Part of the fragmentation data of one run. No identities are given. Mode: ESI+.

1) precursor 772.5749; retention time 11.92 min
strong (>30%): 772.5746
medium (5-30%): 104.0744 769.5975
weak (<5%): 132.0713 163.9839 365.2528 387.2392 409.3792 611.5366 711.4773 712.4749 731.5065 755.6356 770.5717

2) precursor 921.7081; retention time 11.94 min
strong (>30%): 921.7066
medium (5-30%): 613.2444 625.2223 645.2698 918.5870
weak (<5%): 537.2265 538.2248 580.2634 626.2245 639.2823 640.2799 643.2244 646.2713 919.6090

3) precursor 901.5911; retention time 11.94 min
strong (>30%): 591.2580 592.2617 623.2842 901.5888
medium (5-30%): 531.2341 559.2309 563.2602 564.2678 593.2655 622.2811 624.2897 869.5627 870.5595
weak (<5%): 625.2963

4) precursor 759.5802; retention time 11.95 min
strong (>30%): 759.5791
medium (5-30%): 349.1892 647.4497 648.4531 757.5717
weak (<5%): 350.1985 381.3425 409.3763 423.1971 535.3232 536.3153 591.5033 649.4553 756.5918

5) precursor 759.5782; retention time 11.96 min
strong (>30%): 759.5773
medium (5-30%): 647.4495 757.5770
weak (<5%): 149.1047 177.1433 349.1890 349.2571 350.1965 474.3450 535.3232 536.3214 648.4518 649.4504 756.5859

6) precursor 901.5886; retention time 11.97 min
strong (>30%): 591.2600 592.2609 623.2874 901.5914
medium (5-30%): 531.2394 559.2352 563.2651 593.2626 622.2761 624.2871 869.5637 870.5618
weak (<5%): 560.2328 871.5726

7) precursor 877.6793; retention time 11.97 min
strong (>30%): 877.6804
weak (<5%): 535.2284 536.2301 594.2830 685.4658 686.4738 773.5872 811.4666 812.4711 874.5585 874.6160 874.7179 875.5831 875.6403

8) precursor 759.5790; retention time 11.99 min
strong (>30%): 759.5778
medium (5-30%): 349.1885 647.4502 648.4530 757.5801
weak (<5%): 97.0674 101.0374 161.1075 350.1910 517.3074 535.3212 536.3229 649.4534 756.5988

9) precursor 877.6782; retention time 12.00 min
strong (>30%): 877.6788
weak (<5%): 207.9810 310.2719 327.2296 535.2379 595.2665 596.2568 685.4672 742.5617 811.4600 874.5574 875.3376 875.5612 875.6395

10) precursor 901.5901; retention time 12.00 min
strong (>30%): 591.2589 592.2658 623.2859 901.5911
medium (5-30%): 531.2352 559.2341 563.2682 564.2634 593.2679 622.2745 624.2874 625.2775 869.5667 870.5687

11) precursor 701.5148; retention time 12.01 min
strong (>30%): 293.1229 701.5131
medium (5-30%): 294.1260 317.1622 699.5386

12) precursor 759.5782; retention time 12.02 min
strong (>30%): 759.5780
medium (5-30%): 349.1874 647.4491 648.4538 757.5781
weak (<5%): 147.0883 311.2605 350.1897 391.2813 423.1896 474.3478 517.3098 535.3272 756.5967

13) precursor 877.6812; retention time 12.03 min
strong (>30%): 877.6805
weak (<5%): 210.1600 309.2675 594.2785 615.4518 685.4650 686.4742 745.5405 763.5543 811.4651 812.4715 813.4669 874.6426 875.6813

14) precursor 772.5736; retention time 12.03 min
strong (>30%): 772.5754
medium (5-30%): 104.0751 132.0742 163.9837 731.5004 732.5121 769.5990 770.5966
weak (<5%): 120.9365 307.2826 387.2469 633.5341 634.5236 753.5812

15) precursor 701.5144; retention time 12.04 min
strong (>30%): 293.1220 701.5141
medium (5-30%): 294.1263
weak (<5%): 317.1595 699.5370

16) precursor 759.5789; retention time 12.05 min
strong (>30%): 759.5778
medium (5-30%): 349.1875 647.4562 648.4517 757.5776
weak (<5%): 226.9375 350.1917 405.1859 517.3085 535.3279 536.3188 649.4595 756.5844 757.3879

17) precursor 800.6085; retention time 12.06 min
strong (>30%): 800.6085
medium (5-30%): 104.0749 132.0726 184.0512
weak (<5%): 86.0616 178.0861 473.3646 738.4906 796.5305 797.5273 797.6512 798.5197 798.5919 798.6532

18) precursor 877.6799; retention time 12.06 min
strong (>30%): 877.6797
medium (5-30%): 811.4644 812.4632
weak (<5%): 200.9301 207.9758 226.9292 685.4617 743.6107 763.5190 822.5703 874.6069 874.6942 875.6270 875.7184

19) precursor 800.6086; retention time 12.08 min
strong (>30%): 800.6080
medium (5-30%): 104.0744 132.0732 797.5254 797.6501
weak (<5%): 105.0793 167.9566 178.0856 184.0512 421.2438 738.5035 798.5298 798.5840 798.6335

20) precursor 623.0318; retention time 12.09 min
strong (>30%): 540.0031 623.0321
medium (5-30%): 99.0115 287.9328 331.9442 351.9488 393.9644 413.9695 415.9657 455.9854 475.9877 477.9877 541.0047 558.0170

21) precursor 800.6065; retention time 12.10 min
strong (>30%): 800.6077
medium (5-30%): 104.0740 132.0734 184.0514 797.5291
weak (<5%): 105.0774 167.9539 415.2732 739.5002 796.5307 797.6570 798.5350 798.5859 798.6581

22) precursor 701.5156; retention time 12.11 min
strong (>30%): 293.1223 317.1596 699.5370 701.5156
medium (5-30%): 294.1267 359.2863
weak (<5%): 311.2632 318.1656

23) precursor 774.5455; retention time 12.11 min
strong (>30%): 163.9841 731.4995 772.5745 774.5472
medium (5-30%): 104.0745 120.9358 132.0723 145.9720 184.0490 307.2866 463.2150 633.5216 732.5032 771.6156

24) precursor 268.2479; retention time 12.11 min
strong (>30%): 186.1997 226.2347
medium (5-30%): 83.0498 97.0669 102.0940 224.2194 227.2385 268.2480

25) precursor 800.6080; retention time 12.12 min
strong (>30%): 800.6075
medium (5-30%): 104.0746 132.0728 184.0510 797.5318 797.6517 798.5331
weak (<5%): 167.9554 185.0547 226.9349 361.2636 421.2448 796.5263 798.6518

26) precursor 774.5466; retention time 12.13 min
strong (>30%): 163.9837 731.5022 732.5030 772.5762 774.5466
medium (5-30%): 104.0744 120.9363 307.2874 463.2117 611.5397 633.5230 634.5262 733.5027 771.5885

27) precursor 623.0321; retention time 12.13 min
strong (>30%): 477.9862 540.0032 623.0301
medium (5-30%): 99.0108 287.9322 331.9428 351.9549 393.9626 413.9671 415.9654 455.9843 475.9895 541.0042 558.0140

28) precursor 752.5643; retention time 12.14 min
strong (>30%): 361.2635 392.2844
medium (5-30%): 93.0358 95.0520 119.0562 203.1582 269.2118 294.3033 307.2874 349.1884 362.2677 363.2688 611.5397 612.5395

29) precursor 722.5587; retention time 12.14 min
strong (>30%): 722.5601
medium (5-30%): 104.0748 132.0724
weak (<5%): 105.0773 165.0994 178.0850 184.0509 225.1865 339.1921 383.3615 685.4378 720.4721 720.5841 720.6311

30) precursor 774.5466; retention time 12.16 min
strong (>30%): 163.9832 633.5240 731.5011 732.5057 772.5765 774.5475
medium (5-30%): 104.0744 120.9363 132.0727 145.9708 184.0508 307.2839 463.2162 634.5242

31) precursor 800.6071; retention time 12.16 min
strong (>30%): 184.0509 800.6077
medium (5-30%): 104.0749 132.0728 185.0541 361.2639 797.5320 798.5344 798.5891
weak (<5%): 167.9559 186.0569 226.9336 362.2677 797.6388

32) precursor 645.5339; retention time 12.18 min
strong (>30%): 262.2370 264.2530 280.2489 500.4788 502.4950 503.4989 518.4900 520.5060 521.5087
medium (5-30%): 265.2565 281.2518 501.4824 519.4934 522.5136

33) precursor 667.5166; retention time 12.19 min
strong (>30%): 147.9868 540.4724 542.4884 558.4838 560.4987 561.5041 665.5007 667.5161
medium (5-30%): 129.9741 226.9334 541.4776 543.4915 559.4880 562.5081

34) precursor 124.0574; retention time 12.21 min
strong (>30%): 124.0576
medium (5-30%): 83.0244 107.0287 122.0674
weak (<5%): 65.9946 79.0171 106.0330 108.0268 110.0573 121.0587

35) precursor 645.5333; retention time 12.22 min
strong (>30%): 262.2374 264.2528 280.2484 500.4780 502.4940 503.4987 518.4902 520.5055 521.5082
medium (5-30%): 263.2400 265.2556 501.4821 519.4941 522.5146

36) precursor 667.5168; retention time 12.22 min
strong (>30%): 147.9870 540.4740 542.4869 558.4846 560.4986 665.5015 667.5177
medium (5-30%): 129.9746 226.9333 541.4780 543.4915 559.4858 561.5035
weak (<5%): 148.9896

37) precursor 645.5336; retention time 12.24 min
strong (>30%): 262.2374 264.2531 280.2491 500.4790 502.4952 503.4985 518.4901 520.5054 521.5090
medium (5-30%): 265.2564 281.2526 501.4827 504.5042 519.4930

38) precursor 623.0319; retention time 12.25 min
strong (>30%): 477.9850 540.0040 623.0324
medium (5-30%): 289.9305 331.9420 351.9490 393.9627 413.9700 415.9655 455.9830 457.9799 475.9897 541.0070 558.0148

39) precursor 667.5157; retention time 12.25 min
strong (>30%): 147.9872 542.4920 558.4854 560.4990 622.0289 665.5018 667.5146
medium (5-30%): 129.9748 540.4744 541.4782 543.4941 559.4858 561.5018 562.5045

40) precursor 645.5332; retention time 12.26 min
strong (>30%): 262.2374 264.2528 280.2499 500.4792 502.4938 503.4991 518.4893 520.5056 521.5086
medium (5-30%): 265.2554 281.2517 501.4821 519.4930 522.5132

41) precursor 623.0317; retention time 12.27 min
strong (>30%): 540.0037 623.0319
medium (5-30%): 331.9427 351.9501 393.9620 413.9702 415.9651 455.9813 475.9875 477.9851 541.0067 558.0139
weak (<5%): 289.9298 457.9826

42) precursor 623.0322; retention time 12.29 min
strong (>30%): 477.9837 540.0042 623.0314
medium (5-30%): 289.9283 331.9422 351.9507 393.9624 413.9700 415.9668 455.9830 457.9779 475.9898 541.0073 558.0155

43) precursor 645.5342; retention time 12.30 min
strong (>30%): 262.2364 264.2526 280.2486 500.4804 502.4933 503.4959 518.4899 520.5068 521.5072
medium (5-30%): 263.2402 265.2563 501.4796 519.4930 522.5143

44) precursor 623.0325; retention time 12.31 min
strong (>30%): 477.9848 540.0035 623.0320
medium (5-30%): 289.9294 331.9428 351.9505 393.9626 413.9695 415.9648 455.9825 457.9774 475.9886 541.0073 558.0155

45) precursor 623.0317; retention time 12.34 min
strong (>30%): 477.9842 540.0034 623.0306
medium (5-30%): 289.9285 331.9440 351.9497 393.9626 413.9698 415.9651 455.9820 457.9782 475.9900 541.0058 558.0149

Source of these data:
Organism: Sarcophyton trocheliophorum
Mass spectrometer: maXis
Extract: dichloromethane-methanol (1:1)
Latitude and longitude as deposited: 7.18 N, 134.36 E
Method: C18 reverse phase, ESI positive, maXis
Material: soft coral tissue, dried
Title: Sarcophyton coral samples from Palau
